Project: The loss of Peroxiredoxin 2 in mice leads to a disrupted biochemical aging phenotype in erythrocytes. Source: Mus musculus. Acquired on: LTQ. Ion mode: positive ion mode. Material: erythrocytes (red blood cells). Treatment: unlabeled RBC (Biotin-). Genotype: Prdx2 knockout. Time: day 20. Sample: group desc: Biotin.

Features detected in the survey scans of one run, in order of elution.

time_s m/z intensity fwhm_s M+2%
284 707.2 1.6e4 4 -
284 409.3 1.4e4 5 -
284 346.2 1.3e4 3 -
284 725.5 1.1e4 2 -
284 570.5 9.9e3 3 -
284 548.2 6.6e4 4 -
284 722.9 2.5e4 2 -
284 580.6 2.2e4 2 -
284 725.0 2.1e4 2 -
284 476.4 7.8e3 4 -
284 599.6 5.5e4 2 -
284 750.3 5.1e4 2 -
284 489.3 4.1e4 3 13
284 592.5 3.2e4 2 -
284 579.9 3.1e4 3 -
284 589.4 2.7e4 1 -
284 736.2 1.9e4 2 -
284 466.9 1.7e4 2 -
284 435.3 1.2e4 11 -
284 731.9 9.8e3 3 -
284 753.2 8.5e3 3 -
284 393.2 7.8e3 2 -
284 439.2 7.2e3 2 -
285 608.4 6.5e4 2 -
285 756.0 3.4e4 2 -
285 596.8 1.6e4 2 -
285 741.0 1.3e4 2 -
285 660.1 1.2e4 4 -
285 742.3 1.0e4 2 -
285 356.2 9.6e3 9 -
285 598.1 3.6e4 2 -
285 601.7 1.9e4 4 -
285 414.4 9.1e3 10 -
285 425.2 9.0e3 4 -
286 625.9 6.5e4 2 -
286 773.7 4.8e4 2 -
286 783.5 3.7e4 2 -
286 610.4 3.6e4 2 -
286 784.3 3.4e4 4 -
286 762.5 3.0e4 2 -
286 758.3 2.3e4 2 -
286 510.7 1.6e4 2 -
286 764.9 1.1e4 2 -
286 793.7 5.7e4 2 -
286 533.4 4.7e4 2 -
286 778.1 4.3e4 3 -
286 177.0 4.3e4 89 -
286 536.4 3.8e4 2 -
286 615.7 3.4e4 2 -
286 520.6 3.2e4 2 -
286 780.2 1.8e4 1 -
286 145.2 1.7e4 6 -
286 790.4 1.6e4 2 -
286 292.2 1.5e4 6 -
286 154.4 1.3e4 1 -
286 349.1 1.2e4 3 -
286 275.2 1.1e4 13 -
286 636.8 6.1e4 2 -
286 167.0 5.9e4 96 -
286 794.5 5.6e4 2 -
286 633.3 5.5e4 1 -
286 307.1 4.7e4 2 -
286 624.4 4.3e4 2 -
286 788.8 3.3e4 2 -
286 806.9 3.1e4 2 -
286 536.9 2.7e4 4 -
286 796.1 2.0e4 2 -
286 791.1 1.9e4 1 -
286 422.3 7.6e3 3 -
286 809.7 7.4e3 2 -
286 506.0 7.3e3 4 -
287 188.1 6.8e4 2 -
287 640.8 6.2e4 2 -
287 175.0 6.0e4 76 -
287 315.2 6.0e4 2 -
287 642.1 5.7e4 2 -
287 129.1 4.6e4 57 -
287 806.4 4.1e4 3 -
287 539.5 3.4e4 2 -
287 546.8 3.3e4 3 -
287 810.5 2.7e4 4 -
287 538.2 2.2e4 2 -
287 802.1 1.8e4 1 -
287 813.6 1.4e4 2 -
287 347.2 1.1e4 6 -
287 412.4 1.0e4 2 -
287 350.2 8.4e3 7 -
287 435.8 8.4e3 2 -
287 471.4 7.5e3 5 -
287 817.7 6.4e4 2 25
287 810.9 3.8e4 3 -
287 546.5 3.7e4 3 -
287 822.5 3.3e4 2 -
287 260.1 2.8e4 2 -
287 393.2 7.7e3 4 -
288 561.4 6.5e4 2 -
288 667.5 5.9e4 4 -
288 821.8 4.2e4 2 -
288 547.3 4.1e4 2 -
288 677.8 3.8e4 2 -
288 824.7 2.6e4 2 -
288 247.1 1.8e4 13 -
288 812.8 1.6e4 3 -
288 272.1 6.3e4 2 -
288 844.0 5.8e4 2 -
288 676.9 5.4e4 2 -
288 577.5 5.3e4 2 -
288 560.1 4.2e4 2 -
288 266.3 3.7e4 2 -
288 833.4 2.7e4 3 -
288 334.2 1.1e4 4 -
288 697.7 4.7e4 3 -
288 570.7 3.4e4 6 -
288 382.5 1.3e4 4 -
288 864.3 1.1e4 2 -
289 857.4 3.0e4 1 -
289 895.3 2.5e4 1 -
289 523.1 1.7e4 3 -
289 504.4 1.1e4 3 -
289 433.2 9.5e3 3 -
289 434.4 8.9e3 3 -
289 405.3 7.9e3 7 -
289 606.0 6.4e4 3 -
289 703.8 5.8e4 2 -
289 694.7 5.8e4 2 -
289 888.0 5.1e4 1 -
289 716.8 5.0e4 3 -
289 597.0 4.6e4 3 -
289 884.2 4.0e4 2 -
289 879.6 2.3e4 3 -
289 906.6 1.7e4 2 -
289 276.2 1.3e4 2 -
289 524.7 1.2e4 3 -
289 912.6 1.1e4 3 -
290 716.0 6.3e4 2 -
290 733.8 5.5e4 3 -
290 610.9 4.8e4 2 -
290 604.5 2.7e4 4 -
290 908.6 2.6e4 1 -
290 965.7 1.5e4 3 -
290 890.7 1.1e4 2 -
290 738.9 6.9e4 2 -
290 543.2 5.1e4 2 -
290 282.3 3.7e4 2 -
290 534.1 3.1e4 2 -
290 920.9 2.8e4 3 -
290 540.6 2.7e4 2 -
290 537.9 2.5e4 2 -
290 748.2 2.5e4 5 -
290 921.5 2.4e4 4 -
290 767.7 6.5e4 1 -
290 557.2 6.4e4 2 -
290 759.9 6.3e4 2 -
290 756.7 5.8e4 2 -
290 644.2 5.6e4 4 -
290 544.8 3.0e4 2 -
290 548.4 1.8e4 4 -
290 361.2 7.9e3 4 -
291 774.1 5.9e4 1 -
291 980.4 4.2e4 2 -
291 777.4 4.1e4 2 -
291 778.5 3.8e4 2 -
291 817.7 2.5e4 3 -
291 672.0 6.7e4 2 -
291 658.5 6.7e4 2 -
291 578.3 6.6e4 2 -
291 571.8 4.8e4 2 -
291 526.2 4.3e4 2 -
291 808.3 2.8e4 2 -
291 527.2 2.4e4 4 -
291 800.6 1.9e4 2 -
291 836.0 1.0e4 4 -
292 677.0 6.9e4 2 -
292 590.1 5.6e4 1 -
292 810.9 4.8e4 2 -
292 506.2 3.2e4 2 -
292 702.5 3.1e4 3 -
292 824.8 2.9e4 4 -
292 680.9 2.8e4 4 -
292 810.2 2.7e4 3 -
292 426.3 2.1e4 4 -
292 318.2 1.8e4 4 -
292 393.7 1.1e4 3 -
292 591.1 6.8e4 2 -
292 290.3 6.2e4 2 -
292 841.5 5.0e4 2 -
292 692.1 4.6e4 2 -
292 859.3 4.0e4 2 -
292 833.8 3.2e4 2 -
292 459.3 3.2e4 2 -
292 854.8 2.9e4 1 -
292 444.5 1.2e4 4 -
292 122.2 1.1e4 5 -
292 637.2 6.4e4 2 -
292 733.8 5.6e4 2 -
292 732.8 5.2e4 4 -
292 726.8 4.7e4 1 -
292 622.2 3.9e4 1 -
292 725.6 3.8e4 3 -
292 609.7 3.0e4 2 -
